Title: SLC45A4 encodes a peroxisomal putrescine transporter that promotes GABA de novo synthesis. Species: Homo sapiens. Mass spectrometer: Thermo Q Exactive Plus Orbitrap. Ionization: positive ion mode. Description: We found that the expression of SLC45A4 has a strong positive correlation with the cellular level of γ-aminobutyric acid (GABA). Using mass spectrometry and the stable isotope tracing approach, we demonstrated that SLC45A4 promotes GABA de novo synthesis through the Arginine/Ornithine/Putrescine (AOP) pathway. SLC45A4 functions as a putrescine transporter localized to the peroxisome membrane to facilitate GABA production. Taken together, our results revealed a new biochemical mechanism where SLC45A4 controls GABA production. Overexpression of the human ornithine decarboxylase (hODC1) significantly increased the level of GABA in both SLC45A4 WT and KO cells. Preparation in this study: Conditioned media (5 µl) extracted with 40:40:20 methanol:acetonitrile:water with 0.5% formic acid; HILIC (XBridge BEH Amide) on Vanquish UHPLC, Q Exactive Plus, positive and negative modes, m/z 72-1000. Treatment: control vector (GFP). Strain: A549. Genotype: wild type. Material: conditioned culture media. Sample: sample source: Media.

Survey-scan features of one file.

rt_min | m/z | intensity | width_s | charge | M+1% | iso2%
6.08 | 242.962 | 1.1e5 | 3 | - | - | -
6.08 | 252.928 | 1.0e5 | 3 | - | - | -
6.08 | 243.120 | 9.3e4 | 2 | - | - | -
6.09 | 174.082 | 2.1e5 | 5 | - | - | -
6.09 | 462.903 | 1.6e5 | 3 | - | - | -
6.09 | 233.099 | 1.5e5 | 5 | - | - | -
6.09 | 356.913 | 1.2e5 | 3 | - | - | -
6.09 | 544.906 | 1.2e5 | 3 | - | - | -
6.09 | 484.885 | 7.9e4 | 2 | - | - | -
6.09 | 160.034 | 7.2e4 | 2 | - | - | -
6.09 | 269.208 | 7.1e4 | 2 | - | - | -
6.09 | 201.110 | 6.6e4 | 2 | - | - | -
6.09 | 249.001 | 5.4e4 | 2 | - | - | -
6.09 | 162.951 | 4.8e4 | 2 | - | - | -
6.09 | 399.178 | 2.0e5 | 2 | - | - | -
6.09 | 102.055 | 1.7e5 | 50 | - | - | -
6.09 | 177.038 | 1.1e5 | 2 | - | - | -
6.09 | 242.100 | 9.7e4 | 5 | - | - | -
6.09 | 422.885 | 7.9e4 | 2 | - | - | -
6.10 | 393.297 | 2.1e5 | 7 | - | - | -
6.10 | 269.135 | 1.9e5 | 3 | - | - | -
6.10 | 438.916 | 1.1e5 | 3 | - | - | -
6.10 | 216.129 | 8.2e4 | 4 | - | - | -
6.10 | 289.126 | 1.9e5 | 22 | - | - | -
6.10 | 218.108 | 1.8e5 | 5 | - | - | -
6.10 | 377.945 | 1.3e5 | 4 | - | - | -
6.10 | 564.909 | 1.2e5 | 4 | - | - | -
6.10 | 522.924 | 1.2e5 | 3 | - | - | -
6.10 | 438.942 | 1.2e5 | 3 | - | - | -
6.10 | 602.948 | 1.1e5 | 3 | - | - | -
6.10 | 286.126 | 9.3e4 | 4 | - | - | -
6.10 | 345.988 | 9.3e4 | 2 | - | - | -
6.10 | 245.136 | 8.7e4 | 3 | - | - | -
6.10 | 273.095 | 8.0e4 | 5 | - | - | -
6.10 | 263.985 | 7.7e4 | 2 | - | - | -
6.11 | 365.073 | 1.6e5 | 9 | - | - | -
6.11 | 189.073 | 1.3e5 | 4 | - | - | -
6.11 | 172.058 | 1.3e5 | 5 | - | - | -
6.11 | 482.906 | 1.2e5 | 5 | - | - | -
6.11 | 187.045 | 1.0e5 | 2 | - | - | -
